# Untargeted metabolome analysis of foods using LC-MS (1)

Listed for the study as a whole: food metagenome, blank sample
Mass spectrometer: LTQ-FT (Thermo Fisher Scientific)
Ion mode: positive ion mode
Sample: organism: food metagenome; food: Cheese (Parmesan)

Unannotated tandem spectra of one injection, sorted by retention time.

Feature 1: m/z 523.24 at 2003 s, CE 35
high (33-100%)	319.15
low (0-8%)	147.95 205.11 433.06 504.84

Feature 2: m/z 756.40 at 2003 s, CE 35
high (33-100%)	494.40 495.38
mid (8-33%)	364.33 400.29 467.52 476.37 477.37 478.40 496.37 642.43 739.44 740.44
low (0-8%)	365.22 382.29

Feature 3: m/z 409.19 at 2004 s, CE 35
high (33-100%)	205.01 206.06
mid (8-33%)	188.13 293.26 334.55 393.12 400.68
low (0-8%)	188.97 296.34 307.95 378.23 388.28 392.29 398.08

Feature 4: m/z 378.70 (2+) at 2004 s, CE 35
high (33-100%)	263.12 321.37 370.04 494.35
mid (8-33%)	226.10 264.16 305.26 312.84 355.90 361.13 370.82 495.37 513.27
low (0-8%)	476.41

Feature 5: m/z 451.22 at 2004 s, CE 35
high (33-100%)	205.05 247.01
mid (8-33%)	188.07 230.04 433.29 441.60
low (0-8%)	171.90 283.24 304.51 319.76 355.37 400.27 432.27 434.52

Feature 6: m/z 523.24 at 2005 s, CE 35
high (33-100%)	319.12
low (0-8%)	147.98 205.24 263.17 433.18 446.68 504.38 505.27

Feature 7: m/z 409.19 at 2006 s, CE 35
high (33-100%)	205.02 206.03
mid (8-33%)	146.06 188.05 189.07 244.99 307.99 374.30 375.20 378.58 392.32 393.32 400.47 403.75

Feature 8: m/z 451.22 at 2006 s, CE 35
high (33-100%)	205.09 247.03
mid (8-33%)	187.99 230.09
low (0-8%)	146.08 250.43 338.60 371.86 394.49 407.15 432.26 434.36 441.73

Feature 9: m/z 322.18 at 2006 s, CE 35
high (33-100%)	247.02
low (0-8%)	219.17 223.16

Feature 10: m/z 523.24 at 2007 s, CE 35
high (33-100%)	319.25
mid (8-33%)	505.36
low (0-8%)	148.05 216.08 261.12 402.42 405.01 437.71 487.31

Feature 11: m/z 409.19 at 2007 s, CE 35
high (33-100%)	205.06
mid (8-33%)	188.10
low (0-8%)	392.14

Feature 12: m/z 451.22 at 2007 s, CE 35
high (33-100%)	204.96 247.15
mid (8-33%)	188.14 230.17 441.69
low (0-8%)	146.10 387.26 414.67 432.15 433.26 443.40

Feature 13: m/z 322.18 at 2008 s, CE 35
high (33-100%)	247.03
low (0-8%)	219.16 223.13

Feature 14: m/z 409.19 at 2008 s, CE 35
high (33-100%)	204.97 206.13
mid (8-33%)	188.13 189.03 293.13 364.10 392.58
low (0-8%)	295.28 316.18 365.45 366.73 368.11 391.50 393.55

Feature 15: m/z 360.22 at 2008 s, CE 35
high (33-100%)	247.15
mid (8-33%)	175.10 229.19
low (0-8%)	158.10 186.99 212.11 271.32 298.25 300.20 341.67 342.40 343.27

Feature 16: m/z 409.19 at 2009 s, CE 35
high (33-100%)	205.05
mid (8-33%)	188.09
low (0-8%)	391.35 392.13 400.39

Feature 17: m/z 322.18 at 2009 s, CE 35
high (33-100%)	247.03
low (0-8%)	219.15 223.04

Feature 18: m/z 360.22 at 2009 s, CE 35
high (33-100%)	247.12
mid (8-33%)	175.17 229.04
low (0-8%)	157.99 187.17 271.34 298.35 300.07 325.35 342.24 343.16

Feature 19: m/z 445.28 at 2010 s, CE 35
high (33-100%)	175.15 257.20 427.31
mid (8-33%)	142.09 158.14 271.03 274.30 330.18 383.44 428.40 432.72 436.50
low (0-8%)	379.83 435.46

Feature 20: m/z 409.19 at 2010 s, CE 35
high (33-100%)	204.99
mid (8-33%)	188.08
low (0-8%)	146.09 260.22 349.89 370.82 385.20 391.65 392.30 400.46

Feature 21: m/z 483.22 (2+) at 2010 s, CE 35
high (33-100%)	474.62 560.27 763.42 816.52
mid (8-33%)	175.07 202.95 260.15 406.34 447.24 519.35 634.36 635.49 764.46 817.59

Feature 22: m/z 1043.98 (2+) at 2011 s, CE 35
high (33-100%)	671.96 752.88 898.48 1836.86 1912.41 1938.52 1955.55 1968.79 1973.62 1985.12 1987.59 1991.60
mid (8-33%)	1892.29 1970.81

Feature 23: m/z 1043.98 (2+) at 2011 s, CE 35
high (33-100%)	1951.91 1968.78 1993.63
mid (8-33%)	752.99 898.48 1926.90 1962.89 1965.13 1973.83 1992.74 1994.41
low (0-8%)	672.07 1961.15 1995.67

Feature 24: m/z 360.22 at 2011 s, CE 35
high (33-100%)	247.20
mid (8-33%)	158.09 175.11 229.09 342.15
low (0-8%)	187.16 212.07 271.28 298.23 300.29 301.27 324.28 343.27

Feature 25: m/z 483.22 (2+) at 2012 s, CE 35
high (33-100%)	634.33 763.42 816.55
mid (8-33%)	175.04 203.04 406.31 436.53 460.52 474.61 519.32 560.29 688.40 764.47 817.56

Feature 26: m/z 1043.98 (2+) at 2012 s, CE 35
high (33-100%)	752.91 898.41 1883.16 1902.83 1915.80 1957.42 1981.42 1987.75 1991.80 1994.19
mid (8-33%)	1929.97 1942.87 1964.92 1985.82

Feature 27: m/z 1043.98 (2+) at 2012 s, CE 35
high (33-100%)	752.91 898.49
mid (8-33%)	671.98 753.52 1139.73 1887.52 1914.09 1953.43 1991.72
low (0-8%)	1504.89 1877.55 1960.84 1964.02 1999.25

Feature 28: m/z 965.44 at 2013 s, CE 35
high (33-100%)	560.36 798.47 816.41
mid (8-33%)	406.27 447.23 532.27 542.29 670.42 688.48 799.51 947.26 948.51
low (0-8%)	410.97 930.65

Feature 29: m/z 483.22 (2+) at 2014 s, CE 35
high (33-100%)	474.62 560.21 634.36 763.39 816.45
mid (8-33%)	202.99 406.31 436.48 447.40 519.36 688.31 745.53 764.56 817.57

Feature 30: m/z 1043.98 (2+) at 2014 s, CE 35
high (33-100%)	752.91 898.49
mid (8-33%)	671.94 1139.72 1851.41 1982.55
low (0-8%)	570.43 817.47 1950.55 1955.64 1973.44 1980.66 1992.91 1994.43

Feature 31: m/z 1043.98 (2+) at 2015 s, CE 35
high (33-100%)	752.90 898.46
mid (8-33%)	671.99 1139.76 1888.51 1924.16 1940.94 1946.04 1948.84 1951.04 1954.92 1975.08 1995.50 1997.48

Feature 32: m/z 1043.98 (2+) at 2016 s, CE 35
high (33-100%)	753.26 898.81
mid (8-33%)	672.13 754.07 1139.57 1855.43 1876.28 1919.55 1970.62 1976.82 1979.05 1990.04 1996.78
low (0-8%)	899.56

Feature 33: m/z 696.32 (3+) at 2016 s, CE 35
high (33-100%)	817.46 898.42 1849.26
mid (8-33%)	292.04 679.34 752.93 1858.61 1877.14 1890.15 1929.63 1964.42 1970.46 1981.27 1986.76

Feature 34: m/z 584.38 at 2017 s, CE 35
high (33-100%)	357.29
mid (8-33%)	226.11 456.38
low (0-8%)	242.04 340.33 453.18 566.45 567.46

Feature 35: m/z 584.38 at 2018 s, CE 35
high (33-100%)	357.30
mid (8-33%)	226.05 456.32
low (0-8%)	242.14 260.19 340.34 425.39 453.23 544.79 566.25 567.41

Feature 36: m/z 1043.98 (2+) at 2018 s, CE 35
high (33-100%)	753.25 898.80
mid (8-33%)	672.20 1947.51 1986.65 1990.61 1993.73
low (0-8%)	899.51 1139.72 1140.85 1929.34 1974.77 1977.69 1999.52

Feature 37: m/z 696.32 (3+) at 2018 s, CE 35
high (33-100%)	1955.57 1975.01
mid (8-33%)	679.46 817.53 898.51 1895.78 1938.25 1946.59 1948.11 1952.66 1979.41 1989.44 1997.66
low (0-8%)	1983.44

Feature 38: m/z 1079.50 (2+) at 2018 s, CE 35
high (33-100%)	933.98 1920.74 1938.79 1957.47 1961.22 1971.95 1996.13
mid (8-33%)	788.43 1210.85 1941.79 1954.72 1965.98 1980.70 1988.56

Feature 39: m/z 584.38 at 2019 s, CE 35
high (33-100%)	357.32
mid (8-33%)	226.08 456.44
low (0-8%)	260.17 325.27 340.33 517.63 566.19 567.50

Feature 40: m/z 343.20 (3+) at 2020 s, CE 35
high (33-100%)	327.39 449.03
low (0-8%)	314.87 328.68 384.88

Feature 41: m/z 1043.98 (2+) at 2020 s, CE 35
high (33-100%)	753.18 899.00 1890.43 1941.26 1995.13
mid (8-33%)	672.40 754.03 1858.39 1945.01 1953.82 1972.02 1972.78 1982.84 1993.34

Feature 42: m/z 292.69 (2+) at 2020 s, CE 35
high (33-100%)	283.95 453.28
mid (8-33%)	132.04 227.11 228.19 247.12 275.05 357.22
low (0-8%)	182.07 201.97 261.23 269.76 274.11 340.37

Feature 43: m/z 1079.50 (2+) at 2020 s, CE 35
high (33-100%)	1949.54 1950.71 1972.61 1975.72
mid (8-33%)	933.90 1854.86 1945.01 1958.34 1961.34 1979.41 1993.33 1996.65 1997.72 1999.78

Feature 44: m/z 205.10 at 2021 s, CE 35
high (33-100%)	188.01

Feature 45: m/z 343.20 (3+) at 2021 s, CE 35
high (33-100%)	327.43 449.02
low (0-8%)	314.70 328.78 385.04

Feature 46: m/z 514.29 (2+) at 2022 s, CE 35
high (33-100%)	768.51 769.56
mid (8-33%)	385.00
low (0-8%)	167.07 215.08 260.17 784.44

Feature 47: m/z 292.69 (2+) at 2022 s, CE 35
high (33-100%)	283.94 357.32 453.35
mid (8-33%)	132.01 227.19 228.14 247.14 275.15
low (0-8%)	182.05 202.12 271.76 274.19 340.25 373.03

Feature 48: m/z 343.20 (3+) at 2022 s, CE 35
high (33-100%)	327.45 449.06
low (0-8%)	314.85 337.61 372.36 384.95 449.93

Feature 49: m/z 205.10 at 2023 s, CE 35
high (33-100%)	188.03

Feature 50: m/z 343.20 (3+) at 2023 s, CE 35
high (33-100%)	327.38 448.86
mid (8-33%)	449.49
low (0-8%)	314.95 328.25 372.33 384.96

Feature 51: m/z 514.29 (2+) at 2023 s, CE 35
high (33-100%)	768.46 769.46
mid (8-33%)	384.90
low (0-8%)	215.03 260.17 449.10 497.24 505.55

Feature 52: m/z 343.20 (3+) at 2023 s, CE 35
high (33-100%)	327.43 449.06
low (0-8%)	314.68 328.61 337.72 372.35 384.98 449.98

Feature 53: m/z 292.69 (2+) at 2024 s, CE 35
high (33-100%)	283.52 284.21 453.31
mid (8-33%)	132.03 181.94 227.11 228.13 247.10 271.55 340.29 357.35 372.99
low (0-8%)	202.17 454.28

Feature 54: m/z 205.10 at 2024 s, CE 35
high (33-100%)	188.02

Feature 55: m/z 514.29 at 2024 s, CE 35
high (33-100%)	215.00 260.09 384.95
mid (8-33%)	167.16 340.52 372.25 397.43 399.15 449.09 485.35 497.77 505.18
low (0-8%)	216.09 467.76

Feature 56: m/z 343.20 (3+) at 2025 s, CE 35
high (33-100%)	327.40 449.06
low (0-8%)	314.65 328.78 384.89 449.94

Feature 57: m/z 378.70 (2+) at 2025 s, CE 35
high (33-100%)	263.12 370.02 494.35
mid (8-33%)	261.02 305.40 320.40 321.41 355.78 370.91 495.45 513.29
low (0-8%)	360.41 361.28 476.50

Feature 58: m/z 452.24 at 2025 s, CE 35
high (33-100%)	434.23
mid (8-33%)	271.14
low (0-8%)	205.11 243.18 253.08 442.07 443.25

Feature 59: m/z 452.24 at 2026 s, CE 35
high (33-100%)	434.19
mid (8-33%)	271.19
low (0-8%)	243.23 253.08

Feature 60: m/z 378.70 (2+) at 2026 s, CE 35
high (33-100%)	263.25 370.04 494.37
mid (8-33%)	261.04 320.94 356.06 495.48 513.33
low (0-8%)	264.24 361.54 370.83 400.11 476.39 514.42

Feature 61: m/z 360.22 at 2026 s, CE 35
high (33-100%)	158.10 175.07 342.66 343.33
mid (8-33%)	159.01 176.13 243.07 244.11 247.20 248.14 298.11 299.26 324.34 325.17

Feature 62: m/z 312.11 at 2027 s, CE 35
high (33-100%)	276.10 294.07
mid (8-33%)	129.94 266.17
low (0-8%)	180.02 265.56

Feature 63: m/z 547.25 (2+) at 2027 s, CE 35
high (33-100%)	538.51
mid (8-33%)	406.31 529.97 671.24 927.53
low (0-8%)	260.16 473.00 531.77 558.34 634.44 688.18 799.35 816.29 894.57

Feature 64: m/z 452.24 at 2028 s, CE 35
high (33-100%)	434.24
mid (8-33%)	271.11
low (0-8%)	205.12 243.10 253.08 443.13

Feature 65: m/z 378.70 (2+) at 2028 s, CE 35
high (33-100%)	263.13 369.98 494.35
mid (8-33%)	305.34 321.39 355.89 370.82 495.38 513.29
low (0-8%)	226.03 261.03 320.45 361.17 476.40

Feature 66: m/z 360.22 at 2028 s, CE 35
high (33-100%)	158.06 175.05 247.15 342.17
mid (8-33%)	176.08 185.92 298.20 324.31 343.17
low (0-8%)	157.21 229.08 243.04 280.18 299.25

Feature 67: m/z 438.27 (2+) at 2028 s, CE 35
high (33-100%)	429.98
mid (8-33%)	357.23 364.34 372.93 420.67 747.51
low (0-8%)	229.13 381.88 415.63 456.43 501.41 519.46 584.46 748.59

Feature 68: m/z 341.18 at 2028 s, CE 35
high (33-100%)	210.00 323.23
mid (8-33%)	182.13 228.17
low (0-8%)	110.03 238.25 242.17 269.14 295.16

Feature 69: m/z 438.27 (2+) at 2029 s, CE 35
high (33-100%)	429.99
mid (8-33%)	357.34 364.22 372.94 747.48
low (0-8%)	364.88 421.10 421.84 484.53 501.40 519.39 584.50 630.46 748.48

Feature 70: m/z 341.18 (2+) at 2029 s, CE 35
high (33-100%)	209.96 323.17
mid (8-33%)	182.07 228.15
low (0-8%)	242.10 295.14

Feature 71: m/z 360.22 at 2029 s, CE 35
high (33-100%)	157.96 175.16 247.17 343.23
mid (8-33%)	159.05 176.13 244.01 248.21 298.24 299.25 325.20 342.21
low (0-8%)	226.06 324.27

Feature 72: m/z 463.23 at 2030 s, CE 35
high (33-100%)	156.04 445.23
mid (8-33%)	417.28
low (0-8%)	259.16 324.81 332.11 334.88 369.04 401.32 412.46 427.31 437.50 438.38

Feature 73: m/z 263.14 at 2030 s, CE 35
high (33-100%)	166.11 217.16 245.02 246.13
mid (8-33%)	149.99 213.17 229.09 253.83
low (0-8%)	189.92 231.92 235.10 242.90 247.34 256.96

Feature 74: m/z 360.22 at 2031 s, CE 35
high (33-100%)	342.10
mid (8-33%)	158.09 175.06 243.07 247.22
low (0-8%)	111.94 117.96 225.03 229.17 280.19 298.26 300.26 324.19 343.18

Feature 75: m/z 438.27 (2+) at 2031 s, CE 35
high (33-100%)	429.97
mid (8-33%)	357.17 364.19 372.97 747.50
low (0-8%)	364.89 382.44 415.58 420.69 421.54 501.46 519.44 584.51 748.44

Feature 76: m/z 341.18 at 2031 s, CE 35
high (33-100%)	209.98 323.16
mid (8-33%)	182.10 228.16
low (0-8%)	295.23

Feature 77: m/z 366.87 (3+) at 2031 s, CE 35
high (33-100%)	449.04 514.59
mid (8-33%)	351.09
low (0-8%)	127.04 174.99 202.92 307.76 350.31 354.23 355.31 440.43 485.44 768.61 769.43

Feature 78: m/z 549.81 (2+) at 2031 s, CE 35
high (33-100%)	768.50 769.55
mid (8-33%)	448.86 449.49 855.51
low (0-8%)	437.30 440.29 525.41 532.53 541.26 671.54 727.41 856.54 896.65

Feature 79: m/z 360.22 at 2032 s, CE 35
high (33-100%)	247.19 342.18
mid (8-33%)	158.03 175.14 243.09 298.27
low (0-8%)	118.04 187.13 215.16 225.07 229.24 324.12

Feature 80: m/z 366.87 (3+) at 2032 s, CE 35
high (33-100%)	449.02 514.58
low (0-8%)	127.04 175.04 202.99 307.95 350.37 351.12 355.24 384.91 440.26 485.37 614.41 768.56

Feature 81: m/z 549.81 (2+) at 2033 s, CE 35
high (33-100%)	448.97 768.50 769.55
mid (8-33%)	855.46
low (0-8%)	244.19 336.34 354.29 402.26 440.96 541.30 727.31 856.54 896.67 897.57

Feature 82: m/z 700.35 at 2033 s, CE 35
high (33-100%)	230.20 471.24
mid (8-33%)	354.15 372.12 443.27 453.20
low (0-8%)	213.28 259.15 329.27 382.40 425.09 568.31 681.96 683.00

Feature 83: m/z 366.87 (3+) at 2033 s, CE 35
high (33-100%)	449.07 514.37 515.05
mid (8-33%)	351.15
low (0-8%)	127.03 175.01 203.05 307.79 350.27 355.34 449.98 485.41 768.54 769.55

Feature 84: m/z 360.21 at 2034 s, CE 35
high (33-100%)	247.08 342.11
mid (8-33%)	158.08 175.14 243.11
low (0-8%)	118.00 211.99 225.08 229.17 298.32 324.05 343.27

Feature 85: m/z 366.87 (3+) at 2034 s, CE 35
high (33-100%)	449.05 514.57
low (0-8%)	127.03 175.09 202.94 307.73 350.41 351.11 354.42 355.40 485.41 614.43 768.47 769.60

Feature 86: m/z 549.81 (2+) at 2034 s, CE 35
high (33-100%)	449.00 768.50 769.55
mid (8-33%)	855.46
low (0-8%)	244.22 336.24 440.20 525.28 532.49 727.57 838.50 856.59 896.59 897.62

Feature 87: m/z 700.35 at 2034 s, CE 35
high (33-100%)	230.11 471.15
mid (8-33%)	354.01 372.09 425.29 443.25 453.09
low (0-8%)	259.17 312.26 329.25 442.16 568.51 671.72 682.53

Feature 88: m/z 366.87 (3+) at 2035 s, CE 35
high (33-100%)	449.05 514.57
mid (8-33%)	515.49
low (0-8%)	127.12 175.00 202.96 307.78 350.60 351.46 355.38 450.00 485.40 614.53 768.54

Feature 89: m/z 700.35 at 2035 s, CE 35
high (33-100%)	230.15 471.28
mid (8-33%)	354.15 372.24 443.16 453.16 682.11
low (0-8%)	326.14 329.24 382.21 425.16 568.15 683.34 691.24

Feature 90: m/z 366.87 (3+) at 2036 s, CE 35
high (33-100%)	449.03 514.60
mid (8-33%)	351.06 515.54
low (0-8%)	127.06 175.05 202.90 350.25 354.36 355.28 449.92 485.46 768.60 769.42

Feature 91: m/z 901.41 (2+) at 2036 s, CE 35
high (33-100%)	292.22 1775.45
mid (8-33%)	755.22 1576.51 1645.76 1706.43 1732.15 1753.85 1762.63
low (0-8%)	559.08 1319.45 1348.79 1510.80 1799.25
